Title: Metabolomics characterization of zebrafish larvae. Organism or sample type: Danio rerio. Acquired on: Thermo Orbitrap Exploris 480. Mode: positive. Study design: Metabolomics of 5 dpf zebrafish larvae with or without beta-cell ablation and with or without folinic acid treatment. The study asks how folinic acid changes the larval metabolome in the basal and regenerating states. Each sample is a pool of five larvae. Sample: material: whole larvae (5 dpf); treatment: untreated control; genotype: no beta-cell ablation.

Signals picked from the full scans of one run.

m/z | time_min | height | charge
470.384 | 2.27 | 9.0e6 | 1
435.347 | 2.27 | 8.7e5 | 1
311.186 | 2.27 | 8.3e5 | 1
400.329 | 2.29 | 9.0e5 | -
325.201 | 2.29 | 8.8e5 | 1
267.196 | 2.30 | 1.1e6 | 1
415.212 | 2.31 | 1.4e7 | 1
432.238 | 2.31 | 8.1e6 | 1
285.123 | 2.31 | 4.7e6 | 1
460.270 | 2.31 | 1.2e6 | 1
281.138 | 2.31 | 9.6e5 | 1
880.512 | 2.35 | 1.1e7 | 1
387.193 | 2.35 | 4.1e6 | 1
296.258 | 2.35 | 3.8e6 | 1
81.045 | 2.35 | 1.9e6 | -
404.220 | 2.35 | 9.5e5 | 1
302.233 | 2.35 | 9.3e5 | 1
208.097 | 2.36 | 1.5e7 | 1
249.206 | 2.36 | 7.9e6 | 1
228.196 | 2.36 | 7.8e6 | 1
162.055 | 2.36 | 5.1e6 | 1
225.123 | 2.36 | 4.0e6 | 1
266.233 | 2.37 | 2.6e6 | 1
180.065 | 2.37 | 1.4e6 | 1
488.358 | 2.38 | 9.5e5 | 1
882.525 | 2.39 | 4.6e6 | 1
214.180 | 2.39 | 1.6e6 | 1
298.274 | 2.39 | 1.2e6 | 1
532.385 | 2.39 | 9.6e5 | 1
576.411 | 2.40 | 8.2e5 | 1
280.264 | 2.46 | 9.8e5 | 1
550.341 | 2.47 | 1.1e7 | 1
417.337 | 2.47 | 2.8e6 | 1
352.321 | 2.47 | 2.6e6 | 1
470.384 | 2.47 | 1.8e6 | 1
171.149 | 2.49 | 1.8e6 | 1
153.048 | 2.50 | 2.2e8 | 1
808.512 | 2.50 | 4.4e6 | 1
216.196 | 2.50 | 2.0e6 | 1
136.021 | 2.50 | 1.6e6 | 1
154.048 | 2.50 | 1.1e6 | 1
154.045 | 2.50 | 8.7e5 | 1
834.528 | 2.52 | 1.9e6 | 1
185.020 | 2.52 | 1.3e6 | 1
169.043 | 2.52 | 1.2e6 | -
94.065 | 2.53 | 2.8e6 | 1
172.133 | 2.53 | 1.2e6 | 1
364.187 | 2.54 | 1.9e6 | 1
806.570 | 2.54 | 1.2e6 | 1
367.011 | 2.56 | 3.4e6 | 1
874.544 | 2.56 | 2.1e6 | 1
303.010 | 2.56 | 2.0e6 | 1
269.086 | 2.56 | 1.7e6 | 1
309.227 | 2.56 | 1.6e6 | 1
320.037 | 2.56 | 1.1e6 | 1
223.054 | 2.56 | 8.6e5 | 1
623.504 | 2.57 | 1.7e6 | 1
597.488 | 2.57 | 1.0e6 | 1
282.279 | 2.59 | 7.8e6 | 1
760.585 | 2.59 | 4.1e6 | 1
85.076 | 2.61 | 1.4e6 | -
554.176 | 2.61 | 9.0e5 | 1
448.111 | 2.62 | 3.0e6 | 1
251.185 | 2.62 | 9.9e5 | 1
734.570 | 2.65 | 2.7e6 | 1
563.551 | 2.65 | 1.3e6 | 1
563.171 | 2.65 | 1.1e6 | 1
81.045 | 2.67 | 2.0e6 | -
172.072 | 2.69 | 1.4e8 | 1
228.196 | 2.69 | 4.5e6 | 1
173.069 | 2.69 | 1.4e6 | 1
788.616 | 2.70 | 1.2e7 | 1
244.191 | 2.70 | 7.5e6 | 1
226.180 | 2.70 | 7.1e6 | 1
625.519 | 2.70 | 2.5e6 | 1
181.026 | 2.70 | 1.6e6 | 1
762.600 | 2.70 | 1.6e6 | 1
230.102 | 2.70 | 1.4e6 | 1
885.549 | 2.70 | 1.2e6 | 1
814.633 | 2.70 | 1.1e6 | 1
198.053 | 2.70 | 9.3e5 | -
331.205 | 2.71 | 2.2e7 | 1
836.544 | 2.72 | 7.7e6 | 1
212.164 | 2.78 | 1.7e6 | 1
259.154 | 2.78 | 8.2e5 | 1
124.087 | 2.79 | 1.8e6 | -
230.175 | 2.79 | 1.2e6 | 1
85.076 | 2.79 | 1.2e6 | -
287.070 | 2.81 | 7.3e6 | 1
304.096 | 2.81 | 3.3e6 | 1
162.055 | 2.81 | 1.8e6 | 1
81.045 | 2.81 | 1.4e6 | -
188.067 | 2.82 | 4.0e6 | 1
416.228 | 2.83 | 6.5e6 | 1
317.189 | 2.83 | 5.9e6 | 1
813.684 | 2.83 | 2.8e6 | 1
240.106 | 2.83 | 2.6e6 | 1
300.117 | 2.83 | 1.9e6 | 1
838.554 | 2.83 | 1.4e6 | -
579.166 | 2.83 | 1.2e6 | 1
